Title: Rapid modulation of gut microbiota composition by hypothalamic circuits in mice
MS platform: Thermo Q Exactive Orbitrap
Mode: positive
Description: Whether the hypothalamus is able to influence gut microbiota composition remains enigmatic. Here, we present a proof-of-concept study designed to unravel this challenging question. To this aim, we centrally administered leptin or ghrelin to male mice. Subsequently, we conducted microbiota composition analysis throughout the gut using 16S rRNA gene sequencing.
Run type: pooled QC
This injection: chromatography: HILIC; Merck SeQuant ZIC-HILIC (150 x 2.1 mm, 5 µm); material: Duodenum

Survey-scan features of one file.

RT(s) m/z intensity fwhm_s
687 138.0662 5.7e4 93
690 62.0603 1.1e6 16
690 122.0634 9.1e5 13
690 90.0913 7.9e5 80
690 79.0291 6.7e5 150
690 243.1827 6.7e5 13
690 182.9851 5.2e5 35
690 84.0574 5.1e5 32
690 66.0340 3.0e5 99
690 485.3584 2.8e5 13
690 125.0710 2.4e5 51
690 83.0805 2.2e5 115
690 143.0815 1.9e5 13
690 152.0706 1.8e5 13
690 204.1341 1.6e5 35
690 140.0818 1.5e5 23
690 126.0662 1.4e5 16
690 157.0971 1.2e5 13
690 106.0524 1.2e5 26
690 103.0866 1.2e5 26
690 124.0869 1.1e5 19
690 116.0818 1.1e5 23
690 145.0971 1.1e5 19
690 154.0974 1.1e5 77
690 160.0968 9.9e4 13
690 112.0505 9.8e4 192
690 142.1168 9.7e4 122
690 148.0427 8.3e4 19
690 111.0440 7.8e4 29
690 168.1228 7.5e4 13
690 146.1176 7.1e4 13
690 142.0862 7.0e4 61
690 142.0974 6.4e4 83
690 306.2787 6.1e4 13
690 156.0766 5.7e4 23
690 134.1085 5.2e4 74
690 168.0767 4.9e4 16
690 117.1023 4.7e4 116
693 76.0393 8.7e5 42
693 84.0444 6.9e5 10
693 129.0658 5.8e5 16
693 126.0549 2.8e5 16
693 188.1281 2.3e5 19
693 81.0424 1.4e5 74
693 141.0657 1.3e5 19
693 138.1156 1.2e5 58
693 133.0986 9.0e4 39
693 215.1389 8.3e4 23
693 97.0397 5.7e4 13
696 214.0061 7.4e5 10
696 122.0712 7.1e5 16
696 332.0682 2.5e5 10
696 144.0477 2.3e5 16
696 129.1046 1.4e5 26
696 105.0364 1.3e5 16
696 140.0682 8.6e4 39
696 152.0648 4.9e4 106
699 64.0178 1.1e6 16
699 134.0188 9.4e5 13
699 65.0130 6.8e5 16
699 158.9571 6.4e5 13
699 64.0189 3.7e5 10
699 105.0709 3.3e5 10
699 114.0619 3.1e5 32
699 370.0519 2.4e5 16
699 269.9931 2.0e5 16
699 159.0172 1.8e5 13
699 202.0062 1.6e5 13
699 133.0002 1.4e5 13
699 148.9353 1.3e5 13
699 136.0756 8.3e4 183
699 178.9456 7.9e4 13
699 268.9620 6.8e4 13
699 68.0496 5.8e4 154
699 268.1038 5.6e4 103
703 770.8506 1.2e6 13
703 376.9415 1.1e6 13
703 104.9924 1.1e6 13
703 106.0393 9.9e5 26
703 199.9906 9.8e5 16
703 838.8383 9.8e5 13
703 444.9291 8.3e5 13
703 512.9166 6.2e5 13
703 105.0459 6.0e5 16
703 433.0927 5.2e5 16
703 580.9042 4.7e5 13
703 105.0137 2.9e5 16
703 648.8913 2.8e5 13
703 82.0264 2.3e5 16
703 146.0188 2.3e5 16
703 105.0722 2.3e5 19
703 216.9225 1.8e5 16
703 392.0338 1.5e5 16
703 114.0604 1.4e5 32
703 176.0657 1.3e5 13
703 135.0028 1.2e5 16
703 114.0344 1.0e5 35
703 80.9479 1.0e5 19
703 460.0214 9.9e4 16
703 243.9414 9.0e4 23
